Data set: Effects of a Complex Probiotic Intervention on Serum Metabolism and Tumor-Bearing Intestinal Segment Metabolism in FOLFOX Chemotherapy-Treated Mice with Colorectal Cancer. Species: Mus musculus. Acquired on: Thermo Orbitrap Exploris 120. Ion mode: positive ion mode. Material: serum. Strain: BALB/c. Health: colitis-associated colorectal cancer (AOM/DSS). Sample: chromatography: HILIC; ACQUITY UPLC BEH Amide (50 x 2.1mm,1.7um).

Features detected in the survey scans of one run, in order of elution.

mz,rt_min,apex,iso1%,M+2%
697.101,2.89,4.3e5,65,-
1023.105,2.89,4.3e5,65,43
144.982,2.89,4.1e5,-,-
127.019,2.89,4.0e5,-,-
718.554,2.89,3.9e5,70,-
710.569,2.89,3.6e5,43,-
781.061,2.89,3.2e5,65,-
255.134,2.89,3.1e5,-,-
771.068,2.89,3.1e5,46,-
237.123,2.89,3.1e5,-,-
637.070,2.89,3.1e5,57,-
168.077,2.89,2.9e5,-,-
832.578,2.89,2.9e5,81,-
711.567,2.89,2.7e5,-,-
896.082,2.89,2.6e5,-,-
898.087,2.89,2.6e5,75,-
762.083,2.89,2.5e5,-,-
273.018,2.89,2.3e5,-,-
586.056,2.89,2.1e5,-,-
835.582,2.89,1.9e5,76,-
400.030,2.89,1.8e5,-,-
648.563,2.89,1.6e5,-,-
703.575,2.89,1.6e5,-,-
246.022,2.89,1.5e5,-,-
906.077,2.89,1.5e5,82,-
594.040,2.89,1.5e5,-,-
189.018,2.89,1.4e5,-,-
968.583,2.89,1.4e5,-,-
235.071,2.89,1.4e5,-,-
150.000,2.89,1.4e5,-,-
1020.096,2.89,1.4e5,-,-
770.569,2.89,1.3e5,-,-
709.062,2.89,1.2e5,-,-
112.050,2.89,1.2e5,-,-
781.560,2.89,1.1e5,-,-
782.565,2.89,1.1e5,-,-
950.603,2.89,1.0e5,-,-
1085.610,2.89,9.4e4,-,-
157.097,2.90,2.4e6,-,-
143.118,2.90,1.2e6,-,-
770.070,2.90,3.6e5,-,-
249.098,2.90,3.5e5,-,-
168.044,2.90,3.1e5,-,-
236.103,2.90,2.8e5,-,-
274.165,2.90,2.6e5,-,-
266.075,2.90,2.4e5,-,-
957.590,2.90,2.1e5,-,-
145.097,2.90,2.0e5,-,-
84.044,2.90,1.7e5,-,-
144.066,2.90,1.6e5,-,-
708.063,2.90,1.6e5,-,-
139.061,2.90,1.2e5,-,-
1032.090,2.90,1.2e5,-,-
171.076,2.91,1.0e6,-,-
160.097,2.91,8.7e5,-,-
582.547,2.91,8.4e5,50,-
457.532,2.91,7.2e5,36,-
116.071,2.91,6.8e5,-,-
180.087,2.91,6.1e5,-,-
298.138,2.91,5.5e5,-,-
645.055,2.91,5.3e5,-,-
520.040,2.91,5.3e5,34,-
198.097,2.91,5.2e5,-,-
574.559,2.91,4.1e5,-,-
153.088,2.91,4.1e5,-,-
789.047,2.91,4.0e5,-,-
646.054,2.91,3.7e5,26,-
152.071,2.91,3.3e5,-,-
162.076,2.91,3.2e5,-,-
914.060,2.91,3.2e5,31,-
575.557,2.91,2.7e5,-,-
352.129,2.91,2.6e5,-,-
583.048,2.91,2.6e5,-,-
168.066,2.91,2.3e5,-,-
521.038,2.91,2.1e5,-,-
645.556,2.91,2.0e5,46,-
266.054,2.91,2.0e5,-,-
183.076,2.91,1.6e5,-,-
227.103,2.91,1.4e5,-,-
354.145,2.91,1.3e5,-,-
309.166,2.91,1.3e5,-,-
726.537,2.91,1.0e5,-,-
92.017,2.91,1.0e5,-,-
202.069,2.91,9.2e4,-,-
395.526,2.92,2.7e6,-,-
106.086,2.92,2.2e6,-,-
344.032,2.92,2.1e6,8,-
469.047,2.92,2.1e6,-,-
270.010,2.92,1.9e6,-,-
398.021,2.92,1.8e6,22,23
328.055,2.92,1.1e6,-,-
383.116,2.92,1.0e6,13,-
524.096,2.92,9.7e5,-,-
262.551,2.92,8.2e5,-,-
332.517,2.92,8.2e5,-,-
453.070,2.92,7.6e5,-,-
396.524,2.92,7.6e5,-,-
397.021,2.92,6.7e5,-,-
244.108,2.92,5.2e5,-,-
664.030,2.92,4.6e5,37,22
288.983,2.92,4.4e5,-,-
346.176,2.92,3.8e5,-,-
276.101,2.92,3.7e5,-,-
250.080,2.92,3.5e5,-,-
88.076,2.92,3.1e5,-,-
531.028,2.92,2.5e5,-,-
99.092,2.92,2.4e5,-,-
330.010,2.92,2.2e5,-,-
601.522,2.92,2.1e5,-,-
273.006,2.92,1.9e5,-,-
306.994,2.92,1.3e5,-,-
197.053,2.92,8.1e4,-,-
390.106,2.93,1.3e6,-,-
282.013,2.93,6.1e5,-,-
202.108,2.93,2.1e5,-,-
307.026,2.93,2.1e5,-,-
459.102,2.93,1.8e5,-,-
140.068,2.93,1.5e5,-,-
228.084,2.93,1.5e5,-,-
286.090,2.93,1.4e5,-,-
158.996,2.93,1.2e5,-,-
579.151,2.93,1.1e5,-,-
330.098,2.93,1.1e5,-,-
309.043,2.93,9.7e4,-,-
323.000,2.93,7.8e4,-,-
148.097,2.94,2.8e6,6,-
406.080,2.94,1.2e6,-,-
243.095,2.94,7.1e5,-,-
263.074,2.94,4.6e5,-,-
74.024,2.94,4.2e5,-,-
215.064,2.94,3.9e5,-,-
97.076,2.94,2.2e5,-,-
302.085,2.94,2.1e5,-,-
595.126,2.94,1.5e5,-,-
142.086,2.94,1.5e5,-,-
185.960,2.94,1.3e5,-,-
231.038,2.94,9.6e4,-,-
360.127,2.94,9.1e4,-,-
594.129,2.94,8.4e4,-,-
145.108,2.94,8.3e4,-,-
184.003,2.94,8.1e4,-,-
289.072,2.94,7.6e4,-,-
179.118,2.94,7.0e4,-,-
103.087,2.94,6.2e4,-,-
127.098,2.95,1.2e6,-,-
378.129,2.95,2.2e5,-,-
169.986,2.95,1.7e5,-,-
189.160,2.95,1.5e5,-,-
349.073,2.95,1.5e5,-,-
130.050,2.95,1.4e5,-,-
292.127,2.95,9.1e4,-,-
184.045,2.95,7.9e4,-,-
203.150,2.95,7.3e4,-,-
133.080,2.95,6.5e4,-,-
120.102,2.97,1.5e6,-,-
130.097,2.97,8.4e5,7,-
145.134,2.97,6.5e5,-,-
262.165,2.97,4.7e5,-,-
269.111,2.97,3.3e5,-,-
169.058,2.97,3.1e5,-,-
234.027,2.97,2.7e5,-,-
146.081,2.97,2.6e5,-,-
200.077,2.97,2.5e5,-,-
184.090,2.97,2.0e5,22,-
318.059,2.97,1.9e5,-,-
379.064,2.97,1.5e5,-,-
285.085,2.97,1.4e5,-,-
183.085,2.97,1.3e5,-,-
73.078,2.97,1.2e5,-,-
165.055,2.97,1.2e5,-,-
232.118,2.97,1.2e5,-,-
80.050,2.97,1.1e5,-,-
303.087,2.97,1.0e5,-,-
279.048,2.97,9.2e4,-,-
216.134,2.97,7.1e4,-,-
302.064,2.97,6.7e4,-,-
187.108,2.97,6.5e4,-,-
526.431,2.97,6.4e4,-,-
391.284,2.97,6.4e4,-,-
614.484,2.97,6.3e4,-,-
162.112,2.98,1.2e6,-,-
188.128,2.98,7.3e5,-,-
375.098,2.98,6.2e5,16,-
356.147,2.98,5.0e5,-,-
216.054,2.98,4.0e5,-,-
446.136,2.98,3.5e5,-,-
196.023,2.98,2.7e5,-,-
402.098,2.98,2.3e5,-,-
223.031,2.98,1.9e5,-,-
497.320,2.98,1.6e5,-,-
172.097,2.98,1.3e5,-,-
197.140,2.98,1.3e5,-,-
236.023,2.98,1.1e5,-,-
473.135,2.98,9.4e4,-,-
309.138,2.98,9.3e4,-,-
228.196,2.98,9.2e4,-,-
517.173,2.98,9.0e4,-,-
166.051,2.98,8.9e4,-,-
759.573,2.98,8.6e4,-,-
180.978,2.98,8.6e4,-,-
